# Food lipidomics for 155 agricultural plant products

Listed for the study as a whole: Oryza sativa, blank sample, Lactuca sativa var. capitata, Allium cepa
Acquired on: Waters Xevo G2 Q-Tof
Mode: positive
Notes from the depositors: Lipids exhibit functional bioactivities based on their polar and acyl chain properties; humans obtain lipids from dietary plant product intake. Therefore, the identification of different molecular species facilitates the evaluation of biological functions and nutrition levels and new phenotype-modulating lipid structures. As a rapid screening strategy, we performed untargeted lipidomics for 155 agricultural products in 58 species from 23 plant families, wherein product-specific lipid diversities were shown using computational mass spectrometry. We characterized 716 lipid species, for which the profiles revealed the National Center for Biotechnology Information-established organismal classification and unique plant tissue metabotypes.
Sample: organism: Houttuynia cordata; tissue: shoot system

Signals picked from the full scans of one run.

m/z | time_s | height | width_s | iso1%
929.786 | 506 | 6.8e2 | 4 | -
995.903 | 506 | 6.7e2 | 3 | -
768.708 | 506 | 6.0e2 | 3 | -
952.835 | 506 | 5.5e2 | 4 | -
1035.899 | 506 | 5.4e2 | 6 | -
1193.037 | 506 | 5.1e2 | 3 | -
753.675 | 506 | 4.7e2 | 2 | -
1210.016 | 506 | 4.5e2 | 8 | -
1007.887 | 506 | 4.0e2 | 5 | -
551.435 | 506 | 3.8e2 | 9 | -
865.804 | 506 | 3.8e2 | 3 | -
1008.869 | 506 | 3.7e2 | 7 | -
1044.911 | 506 | 3.7e2 | 3 | -
780.546 | 506 | 3.2e2 | 3 | -
1064.915 | 506 | 1.0e3 | 3 | -
170.127 | 506 | 1.0e3 | 19 | -
739.665 | 506 | 9.4e2 | 1 | -
976.826 | 506 | 7.6e2 | 2 | -
1370.084 | 506 | 6.0e2 | 6 | -
676.605 | 506 | 5.6e2 | 5 | -
1045.895 | 506 | 5.3e2 | 11 | -
905.799 | 506 | 4.6e2 | 6 | -
697.621 | 506 | 4.6e2 | 8 | -
913.795 | 506 | 4.5e2 | 2 | -
715.619 | 506 | 4.5e2 | 5 | -
1209.028 | 506 | 3.8e2 | 3 | -
937.808 | 506 | 1.4e3 | 2 | -
977.832 | 506 | 1.1e3 | 2 | -
835.752 | 506 | 1.0e3 | 5 | -
861.777 | 506 | 1.0e3 | 9 | -
1044.878 | 506 | 7.8e2 | 4 | -
953.836 | 506 | 6.0e2 | 4 | -
279.163 | 506 | 5.0e2 | 2 | -
767.647 | 506 | 4.7e2 | 2 | -
1028.936 | 506 | 4.5e2 | 3 | -
757.621 | 506 | 4.2e2 | 3 | -
1329.140 | 506 | 4.1e2 | 2 | -
972.863 | 507 | 7.6e2 | 12 | -
715.634 | 507 | 5.8e2 | 5 | -
1424.169 | 507 | 5.5e2 | 3 | -
